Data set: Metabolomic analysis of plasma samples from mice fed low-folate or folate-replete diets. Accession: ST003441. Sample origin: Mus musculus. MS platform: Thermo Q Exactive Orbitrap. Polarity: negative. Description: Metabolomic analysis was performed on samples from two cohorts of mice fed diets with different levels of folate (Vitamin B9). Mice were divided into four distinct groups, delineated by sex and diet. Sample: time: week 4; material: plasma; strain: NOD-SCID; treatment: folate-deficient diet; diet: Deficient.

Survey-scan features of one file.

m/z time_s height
227.794 555 1.1e5
427.073 555 1.1e5
103.999 555 9.8e4
280.926 555 9.2e4
334.106 555 6.8e4
215.056 555 6.1e4
257.034 555 6.0e4
396.097 555 5.7e4
868.572 555 5.0e4
857.524 555 4.7e4
123.009 555 4.4e4
378.086 555 4.4e4
269.213 555 3.9e4
160.062 555 3.8e4
153.092 555 3.7e4
261.055 556 1.9e5
403.103 556 1.5e5
322.114 556 1.3e5
205.018 556 1.3e5
534.160 556 8.0e4
460.172 556 7.3e4
475.166 556 5.4e4
333.051 556 4.3e4
159.078 556 4.2e4
203.021 557 4.3e5
356.151 557 3.4e5
187.073 557 3.0e5
367.082 557 2.7e5
145.108 557 1.6e5
187.109 557 1.4e5
288.076 557 1.4e5
549.057 557 1.3e5
79.957 557 1.3e5
378.074 557 1.2e5
848.605 557 9.4e4
231.099 557 9.0e4
457.168 557 8.5e4
703.211 557 6.5e4
145.098 557 6.1e4
523.061 557 6.0e4
548.061 557 5.5e4
315.103 557 5.5e4
465.305 557 5.4e4
822.581 557 5.4e4
231.088 557 3.9e4
181.029 558 4.4e5
109.041 558 3.9e5
481.165 558 3.8e5
379.070 558 3.6e5
360.012 558 3.5e5
495.164 558 2.7e5
108.013 558 2.2e5
333.112 558 2.1e5
329.088 558 1.9e5
385.093 558 1.6e5
276.064 558 1.2e5
888.122 558 1.0e5
438.986 558 9.7e4
281.028 558 7.2e4
159.067 558 6.2e4
95.976 558 5.7e4
402.166 558 5.7e4
82.030 558 4.4e4
126.056 558 4.4e4
627.224 558 4.1e4
321.081 559 4.6e5
319.028 559 3.9e5
125.036 559 2.3e5
459.170 559 1.8e5
202.073 559 1.7e5
514.103 559 1.0e5
363.004 559 9.7e4
503.147 559 9.6e4
649.218 559 8.8e4
252.055 559 8.8e4
238.987 559 7.8e4
110.025 559 7.4e4
189.077 559 7.0e4
250.040 559 6.6e4
371.073 559 6.2e4
930.660 559 5.0e4
213.187 559 4.3e4
332.116 559 4.1e4
529.059 559 3.9e4
382.049 561 4.1e5
432.131 561 3.8e5
335.096 561 3.6e5
286.061 561 3.2e5
460.110 561 2.9e5
458.127 561 2.8e5
188.104 561 1.2e5
166.018 561 9.6e4
438.116 561 8.9e4
436.114 561 7.8e4
397.006 561 6.8e4
291.132 561 6.7e4
457.130 561 6.5e4
365.137 561 5.9e4
101.072 561 5.7e4
888.571 561 5.7e4
184.062 561 5.6e4
628.164 561 5.1e4
843.565 561 5.0e4
199.098 561 4.2e4
238.128 561 3.3e4
141.020 561 3.3e4
124.002 562 4.0e5
439.056 562 2.1e5
337.090 562 1.5e5
124.045 562 1.4e5
124.000 562 1.3e5
308.033 562 1.2e5
487.179 562 1.2e5
145.073 562 8.6e4
887.922 562 7.7e4
183.018 562 7.4e4
146.025 562 7.2e4
586.054 562 6.7e4
607.108 562 6.5e4
145.082 562 5.6e4
244.083 562 5.2e4
141.092 562 4.2e4
455.030 562 4.1e4
305.249 562 3.9e4
492.121 563 1.3e5
417.061 563 7.7e4
127.006 563 6.8e4
482.093 563 5.6e4
180.067 563 4.8e4
881.575 563 4.1e4
155.072 563 4.0e4
122.025 563 3.9e4
102.020 563 3.6e4
363.075 564 2.8e5
418.002 564 2.6e5
319.079 564 1.9e5
270.077 564 9.0e4
371.067 564 4.8e4
229.072 564 3.7e4
87.045 565 3.0e5
273.000 565 2.5e5
208.986 565 2.0e5
286.978 565 1.9e5
543.017 565 1.8e5
116.935 565 1.3e5
307.068 565 6.5e4
203.057 565 5.7e4
314.041 565 5.5e4
226.013 565 4.8e4
111.020 565 4.7e4
419.997 565 4.5e4
377.003 565 4.5e4
124.988 565 4.0e4
165.020 566 4.6e5
300.040 566 3.9e5
304.072 566 3.9e5
521.034 566 3.7e5
218.067 566 9.5e4
896.084 566 9.0e4
362.079 566 8.1e4
210.983 566 7.3e4
259.058 566 6.5e4
999.115 566 4.9e4
564.001 566 3.8e4
298.048 566 3.6e4
115.004 568 3.1e5
316.035 568 2.9e5
486.023 568 2.2e5
216.831 568 2.0e5
749.087 568 1.8e5
771.069 568 1.6e5
377.087 568 1.1e5
461.157 568 9.3e4
168.051 568 8.2e4
894.592 568 5.9e4
626.065 568 5.8e4
918.062 568 5.6e4
898.078 568 3.6e4
795.045 568 3.4e4
127.898 569 3.2e5
113.036 569 2.8e5
115.077 569 2.7e5
125.005 569 2.5e5
624.070 569 2.4e5
646.052 569 1.5e5
173.046 569 1.5e5
123.969 569 1.4e5
396.007 569 1.3e5
272.008 569 1.2e5
874.102 569 1.1e5
124.015 569 1.1e5
411.984 569 9.5e4
396.020 569 9.5e4
479.925 569 8.3e4
523.030 569 8.0e4
169.087 569 6.3e4
585.126 569 6.0e4
356.977 569 4.7e4
321.014 569 4.1e4
648.046 569 4.0e4
253.003 569 4.0e4
295.229 569 3.6e4
169.124 569 3.5e4
241.218 569 3.2e4
123.972 570 1.6e5
311.110 570 9.3e4
298.024 570 9.0e4
374.038 570 8.3e4
112.988 570 8.1e4
668.033 570 7.3e4
257.078 570 6.7e4
183.103 570 5.6e4
763.566 570 5.0e4
336.142 570 4.6e4
229.997 570 4.6e4
236.078 570 4.0e4
361.093 570 3.6e4
846.594 571 4.0e5
870.594 571 1.4e5
408.046 571 9.2e4
391.104 571 8.7e4
564.999 571 8.2e4
793.050 571 7.0e4
487.023 571 6.2e4
398.004 571 5.6e4
175.017 571 4.7e4
273.008 571 4.7e4
95.025 571 4.2e4
815.029 571 4.0e4
187.098 571 3.4e4
409.100 572 6.1e4
134.048 572 5.7e4
124.041 572 4.8e4
522.036 572 4.7e4
357.940 572 4.1e4
480.924 572 3.5e4
221.183 572 3.4e4
154.088 572 3.4e4
212.835 573 4.0e5
114.936 573 2.0e5
266.089 573 1.3e5
164.000 573 1.3e5
401.947 573 1.2e5
419.958 573 7.2e4
254.016 573 6.6e4
243.018 573 6.5e4
166.023 573 4.1e4
117.056 573 3.9e4
699.499 573 3.8e4
537.006 573 3.5e4
208.098 573 3.4e4
278.043 575 1.3e5
872.607 575 7.0e4
267.073 575 6.9e4
299.970 575 6.8e4
310.997 575 6.0e4
77.970 575 3.7e4
140.072 576 1.1e5
453.928 576 8.5e4
293.100 576 5.8e4
298.973 576 5.3e4
202.120 577 1.1e5
206.011 577 7.8e4
124.045 577 7.4e4
293.081 577 5.3e4
222.805 577 4.2e4
118.041 577 3.2e4
91.040 577 3.2e4
168.837 578 3.0e5
145.051 578 1.6e5
222.044 578 1.5e5
174.830 578 1.3e5
842.562 578 9.9e4
265.020 578 8.3e4
216.811 578 8.1e4
218.807 578 7.3e4
218.011 578 6.3e4
301.060 578 5.2e4
215.812 578 4.5e4
222.810 578 3.2e4
217.812 578 3.2e4
220.808 579 9.9e4
218.812 579 8.9e4
144.067 579 7.8e4
214.811 579 5.5e4
313.052 579 5.2e4
219.809 579 4.6e4
186.115 579 4.2e4
297.244 579 4.1e4
176.826 579 4.0e4
269.965 579 3.7e4
298.115 579 3.7e4
170.083 579 3.5e4
217.809 579 3.3e4
225.100 580 2.2e5
99.045 580 9.1e4
166.030 580 7.5e4
170.046 580 6.8e4
313.114 580 4.9e4
298.990 580 4.6e4
342.998 580 4.2e4
122.968 580 3.7e4
116.929 582 5.7e4
127.077 582 4.8e4
325.079 582 4.4e4
220.937 582 3.8e4
181.062 582 3.7e4
473.241 582 3.4e4
324.095 583 3.5e5
321.131 583 5.3e4
207.037 583 4.5e4
193.036 583 4.4e4
162.961 583 3.6e4
217.084 584 4.4e5
261.073 584 9.9e4
239.066 584 7.6e4
288.909 584 7.5e4
896.910 584 7.0e4
243.063 584 6.8e4
199.073 584 5.3e4
116.960 584 4.0e4
261.110 584 3.3e4
204.052 585 1.3e5
238.109 585 1.1e5
86.025 585 8.1e4
175.062 585 8.0e4
161.057 585 6.9e4
200.057 585 4.0e4
397.006 585 3.9e4
255.040 585 3.9e4
264.110 585 3.6e4
208.935 586 4.0e5
286.913 586 1.8e5
251.032 586 1.6e5
272.087 586 1.5e5
319.028 586 1.3e5
329.031 586 9.3e4
209.935 586 4.6e4
268.902 586 4.6e4
231.982 586 4.4e4
310.130 586 4.0e4
278.053 586 3.4e4
298.914 586 3.3e4
287.912 586 3.2e4
231.060 588 3.6e5
288.106 588 2.3e5
265.083 588 2.2e5
355.979 588 1.8e5
235.067 588 1.5e5
337.968 588 1.0e5
144.028 588 8.6e4
279.000 588 7.4e4
292.892 588 7.2e4
294.180 588 7.0e4
234.922 588 6.9e4
236.106 588 6.2e4
253.043 588 5.8e4
72.009 588 5.2e4
107.039 588 4.8e4
296.063 588 4.8e4
215.093 588 4.7e4
144.016 588 4.6e4
465.306 588 4.6e4
201.077 588 4.6e4
359.986 588 4.5e4
277.145 588 4.0e4
284.991 588 3.7e4
93.001 588 3.4e4
868.575 588 3.3e4
281.088 588 3.3e4
242.052 588 3.3e4
74.025 589 4.0e5
340.068 589 2.5e5
282.008 589 1.9e5
210.932 589 1.6e5
194.906 589 1.3e5
233.925 589 1.1e5
77.029 589 9.1e4
337.079 589 9.1e4
307.116 589 8.4e4
189.041 589 8.0e4
308.043 589 7.5e4
238.040 589 7.3e4
182.013 589 6.8e4
388.015 589 5.5e4
279.998 589 5.3e4
148.062 589 4.0e4
116.047 589 3.9e4
213.077 589 3.9e4
236.031 590 8.4e4
205.072 590 6.0e4
465.993 590 4.9e4
227.093 590 4.4e4
208.010 590 3.8e4
364.039 590 3.2e4
137.987 590 3.2e4
382.101 591 1.6e5
301.114 591 1.1e5
260.078 591 8.1e4
292.085 591 6.6e4
